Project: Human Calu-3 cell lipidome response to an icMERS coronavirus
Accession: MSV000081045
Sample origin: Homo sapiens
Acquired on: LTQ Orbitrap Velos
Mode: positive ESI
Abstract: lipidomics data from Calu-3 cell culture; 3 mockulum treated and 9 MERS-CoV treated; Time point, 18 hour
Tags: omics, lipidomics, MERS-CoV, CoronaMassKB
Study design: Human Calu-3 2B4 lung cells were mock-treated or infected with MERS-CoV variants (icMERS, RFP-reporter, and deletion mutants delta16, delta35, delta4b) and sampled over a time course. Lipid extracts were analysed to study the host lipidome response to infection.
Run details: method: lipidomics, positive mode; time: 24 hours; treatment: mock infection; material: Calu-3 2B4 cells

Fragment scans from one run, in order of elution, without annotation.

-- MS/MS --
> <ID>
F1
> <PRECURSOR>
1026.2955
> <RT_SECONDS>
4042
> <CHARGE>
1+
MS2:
475.1142  321
802.9915  327
804.1186  598
864.2982  303
938.0327  569
939.0436  916
995.9525  999
1008.0833  807
1008.9869  561
1009.9334  354

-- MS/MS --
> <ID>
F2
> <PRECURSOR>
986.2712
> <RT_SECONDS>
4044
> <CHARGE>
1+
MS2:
281.0129  138
283.0217  227
357.0244  162
431.0870  298
432.0806  236
433.0716  223
505.1041  178
506.1536  185
507.1275  209
986.2701  999

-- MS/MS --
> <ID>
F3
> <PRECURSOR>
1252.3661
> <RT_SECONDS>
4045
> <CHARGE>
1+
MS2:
207.0315  63
207.0695  52
221.0863  62
223.0635  93
225.0432  64
237.0790  999
238.0795  333
239.0756  338
658.8264  46
1164.7319  77

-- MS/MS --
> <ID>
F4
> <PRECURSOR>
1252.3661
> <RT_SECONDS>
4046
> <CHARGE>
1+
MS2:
981.4062  37
1131.1998  76
1202.4801  198
1203.3796  999
1219.1453  240
1235.2421  35

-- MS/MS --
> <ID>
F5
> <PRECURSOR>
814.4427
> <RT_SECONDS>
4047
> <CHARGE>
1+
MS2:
184.0730  999
185.0770  38
339.2887  554
367.3199  38
378.4088  47
395.3507  78
423.3827  201
451.4140  45
476.3857  97
814.4449  411

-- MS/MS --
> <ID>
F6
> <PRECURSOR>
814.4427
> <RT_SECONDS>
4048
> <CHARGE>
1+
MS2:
183.9985  177
339.2896  153
364.2592  83
392.3199  334
420.3740  129
448.4131  84
476.4458  999
629.6552  112
795.8943  106
796.8081  247

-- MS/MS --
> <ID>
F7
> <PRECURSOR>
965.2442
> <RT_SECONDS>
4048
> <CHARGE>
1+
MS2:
142.1492  339
146.9819  364
329.3871  301
434.2208  368
472.2817  319
701.5356  337
788.8763  999
802.5728  316
820.6188  662
915.3402  350

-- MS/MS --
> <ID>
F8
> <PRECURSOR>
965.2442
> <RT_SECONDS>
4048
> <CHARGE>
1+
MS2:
743.0642  504
744.0855  403
877.1031  999
878.0471  625
879.8286  898
880.9133  476
904.8862  289
929.7055  338
947.0347  528
948.0157  815

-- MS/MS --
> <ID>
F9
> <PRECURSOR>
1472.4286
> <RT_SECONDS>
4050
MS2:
601.6871  185
853.5884  573
871.5587  907
872.5907  233
877.6271  238
879.5166  459
880.7661  165
881.5714  209
897.5833  999
898.5822  281

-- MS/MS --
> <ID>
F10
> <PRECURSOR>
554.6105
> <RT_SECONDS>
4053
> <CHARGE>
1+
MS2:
282.3156  19
283.3189  23
296.3313  451
297.3343  599
298.3379  80
300.3259  54
301.3292  68
535.6011  278
536.6040  80
554.6138  999

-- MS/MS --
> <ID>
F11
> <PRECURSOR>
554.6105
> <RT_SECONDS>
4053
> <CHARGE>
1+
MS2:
296.7224  289
297.7008  341
536.0076  999

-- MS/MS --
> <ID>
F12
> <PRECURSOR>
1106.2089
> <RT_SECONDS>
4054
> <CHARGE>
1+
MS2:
296.3312  52
297.3343  38
552.6081  583
553.6108  999
554.6135  470
555.6154  57

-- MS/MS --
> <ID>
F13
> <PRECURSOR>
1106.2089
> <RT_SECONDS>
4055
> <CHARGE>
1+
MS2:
552.9763  506
553.6626  999
554.4633  278

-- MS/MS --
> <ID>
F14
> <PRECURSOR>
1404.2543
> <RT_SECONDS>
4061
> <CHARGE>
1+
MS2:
852.1592  135
853.0551  181
1193.0704  210
1279.0232  170
1280.1625  268
1281.0848  999
1296.1873  139
1297.0874  445
1355.1973  111
1369.0786  342

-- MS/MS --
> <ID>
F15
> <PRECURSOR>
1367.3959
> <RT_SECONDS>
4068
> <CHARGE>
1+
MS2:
341.0888  681
355.1059  999
356.0778  584
371.0742  718
372.0929  441
429.2312  899
431.1374  496
445.1243  718
447.2034  370
503.2285  387

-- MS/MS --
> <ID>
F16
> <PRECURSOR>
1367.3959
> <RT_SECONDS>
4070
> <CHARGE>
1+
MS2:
325.0067  243
341.0031  491
355.1256  999
371.0424  584
429.0802  660
430.1401  373
445.2459  334
446.1587  264
503.2084  376
1279.1716  421

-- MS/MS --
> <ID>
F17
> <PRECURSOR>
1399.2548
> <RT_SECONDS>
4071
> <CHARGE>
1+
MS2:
1188.2899  57
1189.1702  178
1275.4735  63
1277.0402  999
1277.7623  63
1292.6228  99
1293.2579  199
1311.9574  42
1351.0621  41
1365.1791  128

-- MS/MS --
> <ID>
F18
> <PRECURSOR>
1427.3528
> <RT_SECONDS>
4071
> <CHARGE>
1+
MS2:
95.0847  44
109.1002  45
256.9582  118
265.2522  66
274.9684  999
509.8348  35
577.5178  965
794.1016  34
851.4661  41
1074.6726  35

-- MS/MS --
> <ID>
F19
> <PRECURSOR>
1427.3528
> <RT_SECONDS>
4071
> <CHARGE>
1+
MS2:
340.9737  109
355.0526  280
371.0921  192
429.1036  235
430.0728  123
445.1216  211
577.6025  365
851.5254  999
852.6542  186
1427.3557  103

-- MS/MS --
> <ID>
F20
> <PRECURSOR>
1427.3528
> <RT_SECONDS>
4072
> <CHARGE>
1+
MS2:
195.0030  82
256.9579  150
274.9686  999
281.0537  87
549.4925  151
550.4885  105
576.5037  95
577.5166  215
578.5212  95
603.5354  118

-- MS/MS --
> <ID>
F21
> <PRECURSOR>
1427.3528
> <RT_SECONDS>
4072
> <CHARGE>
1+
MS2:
341.0217  300
355.0639  668
371.0607  373
429.1261  437
445.1369  391
577.5684  348
824.6086  231
850.5708  296
851.5752  999
878.5992  241

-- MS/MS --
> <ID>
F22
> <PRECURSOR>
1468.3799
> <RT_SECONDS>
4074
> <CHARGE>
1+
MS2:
590.8392  261
865.5348  745
866.6559  547
875.5731  330
877.5974  541
878.6534  999
879.6385  431
880.7278  354
1214.8965  278
1381.1188  341

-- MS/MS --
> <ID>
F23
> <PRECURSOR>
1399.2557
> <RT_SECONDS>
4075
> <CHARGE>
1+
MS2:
1100.1245  40
1187.3947  94
1188.2551  207
1275.1315  155
1276.2017  999
1291.4717  115
1292.2595  325
1310.9111  108
1312.0094  42
1364.2192  209

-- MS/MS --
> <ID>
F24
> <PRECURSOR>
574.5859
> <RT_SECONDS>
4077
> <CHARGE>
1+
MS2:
320.2920  43
321.2995  999
322.3076  57
559.5647  56
574.5865  639

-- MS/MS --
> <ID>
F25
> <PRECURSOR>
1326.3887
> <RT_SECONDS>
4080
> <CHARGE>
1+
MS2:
149.0452  36
163.0599  42
207.0678  63
223.0636  95
237.0789  999
238.0794  302
239.0753  226
240.0781  34
1237.7567  58
1238.7509  54

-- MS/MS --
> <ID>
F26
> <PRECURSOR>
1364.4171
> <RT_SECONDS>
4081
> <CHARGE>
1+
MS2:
1041.1858  140
1115.1058  153
1173.0184  274
1261.1666  178
1275.0229  126
1276.6102  459
1277.2882  999
1308.3468  181
1347.3174  467
1348.2721  400

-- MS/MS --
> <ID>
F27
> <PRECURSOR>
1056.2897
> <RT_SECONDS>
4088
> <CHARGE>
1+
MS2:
149.0446  675
221.0840  999
225.0423  490
281.0505  913
299.0609  500
341.0170  580
355.0691  936
356.0698  401
357.0670  368
359.0279  338

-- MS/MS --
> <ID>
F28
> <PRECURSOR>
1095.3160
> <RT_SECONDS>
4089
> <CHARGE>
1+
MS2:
603.6880  190
604.7299  185
949.3364  186
1019.9692  165
1036.4055  176
1049.6151  162
1052.1310  184
1078.2552  538
1079.0875  999
1083.5930  184

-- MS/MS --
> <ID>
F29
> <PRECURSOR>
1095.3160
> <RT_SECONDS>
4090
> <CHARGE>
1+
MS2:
490.3815  373
510.4830  286
512.4231  213
549.6319  252
812.6093  253
900.8690  288
1037.1372  387
1060.0106  379
1077.0170  999
1078.1539  525

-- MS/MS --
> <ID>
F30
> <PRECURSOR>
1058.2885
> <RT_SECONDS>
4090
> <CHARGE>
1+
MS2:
149.0446  770
221.0838  999
225.0426  463
281.0502  770
283.0473  478
299.0606  460
341.0170  446
355.0688  667
356.0703  545
357.0671  689

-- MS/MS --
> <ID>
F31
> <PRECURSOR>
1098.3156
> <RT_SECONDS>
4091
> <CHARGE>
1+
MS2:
426.0320  179
490.3019  999
601.7737  324
743.0900  187
964.6508  348
1010.9014  216
1026.3159  349
1039.0587  541
1068.6160  334
1087.7971  415

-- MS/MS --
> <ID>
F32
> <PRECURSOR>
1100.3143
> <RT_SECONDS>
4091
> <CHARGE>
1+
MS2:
482.5457  401
490.4461  851
518.4226  739
744.2024  358
878.1579  684
1012.2934  999
1013.2346  329
1015.5898  323
1053.9369  311
1082.0577  605

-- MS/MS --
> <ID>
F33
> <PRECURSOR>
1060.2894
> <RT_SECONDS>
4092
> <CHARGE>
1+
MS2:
149.0446  949
221.0842  999
222.0840  440
223.0811  592
282.0517  456
283.0477  735
343.0132  474
356.0703  569
357.0666  852
358.0700  480

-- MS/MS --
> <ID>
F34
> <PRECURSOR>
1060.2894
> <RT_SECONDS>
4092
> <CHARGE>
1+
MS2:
281.0325  321
283.0296  411
355.1060  438
356.0894  540
357.0796  999
358.0761  641
359.0896  498
431.1183  480
432.1126  369
507.1520  354

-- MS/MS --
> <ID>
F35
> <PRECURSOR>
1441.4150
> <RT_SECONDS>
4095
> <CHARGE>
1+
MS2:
341.0271  416
355.0872  999
356.1277  372
371.1312  749
429.1188  821
430.1486  414
431.1696  396
445.1334  656
503.1878  310
1354.0615  347

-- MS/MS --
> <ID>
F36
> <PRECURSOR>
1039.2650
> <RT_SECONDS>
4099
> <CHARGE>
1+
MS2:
155.9092  875
289.2682  890
379.9884  832
445.8426  889
462.6676  806
464.6793  769
631.4888  781
669.7776  999
813.1756  883
875.9827  948

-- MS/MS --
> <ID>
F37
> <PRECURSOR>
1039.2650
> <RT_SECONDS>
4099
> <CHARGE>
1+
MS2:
852.4916  172
878.8307  347
952.1701  278
955.7992  227
978.2412  162
980.1185  562
981.2155  350
986.8354  164
1022.0592  999
1023.0267  772

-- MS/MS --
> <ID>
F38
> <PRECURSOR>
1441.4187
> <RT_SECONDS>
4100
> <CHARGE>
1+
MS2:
341.0059  465
355.1050  866
371.0499  527
429.1119  931
430.1891  356
445.1340  510
503.0267  354
878.6548  360
1353.0018  999
1354.0337  345

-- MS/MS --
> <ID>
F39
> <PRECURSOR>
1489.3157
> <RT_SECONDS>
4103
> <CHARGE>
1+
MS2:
615.3586  378
875.6349  433
886.6335  462
889.6819  693
899.7406  341
901.8314  314
1401.9604  966
1430.5635  367
1439.3364  999
1472.4005  380

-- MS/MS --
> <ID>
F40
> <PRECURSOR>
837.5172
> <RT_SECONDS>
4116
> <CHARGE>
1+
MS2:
339.9981  144
445.5049  574
463.4835  999
778.6732  121
820.2781  119

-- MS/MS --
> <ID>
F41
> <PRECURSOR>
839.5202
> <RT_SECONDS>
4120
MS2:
342.0437  157
446.5230  321
463.5491  881
465.5557  913
762.7182  181
779.7480  311
780.8069  999
792.7426  174
821.9489  211
822.7382  169

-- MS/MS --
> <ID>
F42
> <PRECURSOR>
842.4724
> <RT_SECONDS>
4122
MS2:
313.2513  110
392.3149  165
495.5015  544
521.5356  487
569.5054  235
597.5734  400
625.5877  266
782.7104  83
824.9778  142
825.7850  999

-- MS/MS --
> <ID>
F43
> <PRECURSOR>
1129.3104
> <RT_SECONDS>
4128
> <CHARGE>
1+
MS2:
147.0654  316
149.0446  653
221.0841  999
225.0425  469
281.0506  714
299.0609  445
341.0171  671
355.0692  796
356.0699  352
359.0282  370

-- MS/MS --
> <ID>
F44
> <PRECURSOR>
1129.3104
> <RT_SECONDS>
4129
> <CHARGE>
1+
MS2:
149.0446  656
221.0841  999
225.0425  538
281.0506  854
299.0610  491
341.0172  762
342.0176  338
355.0691  859
356.0698  390
359.0280  467

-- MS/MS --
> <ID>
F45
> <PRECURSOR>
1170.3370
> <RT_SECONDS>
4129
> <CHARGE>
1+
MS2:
546.5702  696
817.9614  522
887.9192  466
1043.0638  681
1066.2144  396
1113.7428  542
1128.6815  467
1147.5270  568
1153.1991  999
1164.5525  407

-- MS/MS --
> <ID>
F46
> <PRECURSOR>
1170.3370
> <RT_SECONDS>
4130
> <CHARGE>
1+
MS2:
561.5076  785
996.4414  475
1110.8733  532
1115.6772  651
1116.8857  655
1117.8531  593
1127.6071  999
1152.1312  454
1153.2075  765
1165.4771  824

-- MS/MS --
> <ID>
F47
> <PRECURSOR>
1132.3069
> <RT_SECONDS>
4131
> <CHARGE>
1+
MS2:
149.0446  654
221.0840  999
225.0424  513
281.0506  660
299.0613  373
341.0170  515
343.0153  380
355.0691  575
356.0700  428
357.0672  486

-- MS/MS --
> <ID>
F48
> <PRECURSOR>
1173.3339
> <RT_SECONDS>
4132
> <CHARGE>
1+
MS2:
414.5081  317
590.6398  999
732.5126  375
1113.2113  319
1132.4336  463
1133.7692  411
1140.6970  318
1144.5912  345
1148.8394  407
1155.2618  737

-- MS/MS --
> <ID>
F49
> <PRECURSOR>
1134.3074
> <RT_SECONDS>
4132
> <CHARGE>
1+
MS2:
147.0650  345
149.0444  999
151.0416  333
221.0845  780
223.0800  477
225.0420  675
281.0512  625
282.0496  343
283.0478  622
285.0088  342

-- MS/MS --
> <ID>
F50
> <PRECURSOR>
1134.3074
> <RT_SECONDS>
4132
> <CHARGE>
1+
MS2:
355.1080  504
356.1197  507
357.1130  870
358.1090  493
359.1121  332
429.1135  400
430.1695  478
431.1407  999
432.1552  708
433.1386  490

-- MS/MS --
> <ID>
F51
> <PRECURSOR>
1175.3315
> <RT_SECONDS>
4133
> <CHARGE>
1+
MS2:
448.5240  260
567.8257  334
609.8091  197
1013.1491  278
1086.7097  688
1087.4194  256
1145.8097  306
1157.1398  999
1160.7837  318
1165.3516  285

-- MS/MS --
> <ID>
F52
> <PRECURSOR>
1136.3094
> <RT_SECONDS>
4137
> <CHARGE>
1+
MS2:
356.1656  7
357.0796  14
358.0992  10
359.1668  11
431.1158  12
432.1284  10
433.1145  13
1136.2974  999

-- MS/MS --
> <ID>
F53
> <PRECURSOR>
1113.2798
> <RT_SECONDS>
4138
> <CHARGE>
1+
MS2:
135.0469  843
180.0196  901
194.1462  832
214.9501  999
228.0614  842
281.0764  951
613.5610  892
657.4825  881
725.2343  852
1078.5280  898

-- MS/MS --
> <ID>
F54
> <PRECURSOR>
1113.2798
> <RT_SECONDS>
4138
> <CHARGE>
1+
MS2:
552.5634  415
747.5590  244
790.6838  361
1024.9868  932
1026.1295  320
1053.0767  489
1053.8732  259
1073.7598  239
1095.0728  938
1096.0602  999

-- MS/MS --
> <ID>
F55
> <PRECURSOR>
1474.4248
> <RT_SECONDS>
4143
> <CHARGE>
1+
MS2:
853.5138  122
871.5488  158
873.6259  67
881.5802  184
897.6527  45
899.5403  171
900.6176  56
1386.0271  61
1424.7877  556
1425.5117  999

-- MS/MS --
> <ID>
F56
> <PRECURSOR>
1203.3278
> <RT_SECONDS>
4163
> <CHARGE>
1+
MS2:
147.0655  299
149.0447  632
221.0841  999
225.0426  559
239.0939  275
281.0504  941
299.0610  450
341.0171  700
355.0694  693
359.0274  367

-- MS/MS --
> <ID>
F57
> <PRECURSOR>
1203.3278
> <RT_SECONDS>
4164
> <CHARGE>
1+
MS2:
149.0446  611
207.0322  330
221.0840  999
225.0423  501
281.0506  916
299.0607  462
341.0175  742
355.0691  620
356.0700  320
359.0280  396

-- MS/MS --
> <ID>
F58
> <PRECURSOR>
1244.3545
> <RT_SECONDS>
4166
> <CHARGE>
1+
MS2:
664.9454  336
733.1082  386
775.9277  467
876.9186  312
1113.2303  479
1117.1211  377
1206.8654  442
1207.8431  999
1209.5828  387
1224.6942  467

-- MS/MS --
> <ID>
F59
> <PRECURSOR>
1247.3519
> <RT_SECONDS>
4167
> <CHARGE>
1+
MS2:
667.0123  417
907.9944  367
1160.7899  427
1204.1501  414
1207.6519  515
1212.4496  486
1229.2668  608
1232.3191  999
1235.7008  509
1242.4562  368

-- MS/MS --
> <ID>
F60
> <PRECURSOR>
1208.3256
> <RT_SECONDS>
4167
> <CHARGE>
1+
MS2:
281.0709  430
355.1103  512
356.0926  502
357.1254  624
429.1344  551
430.1772  525
431.1460  999
432.1674  685
433.1364  477
505.1818  495
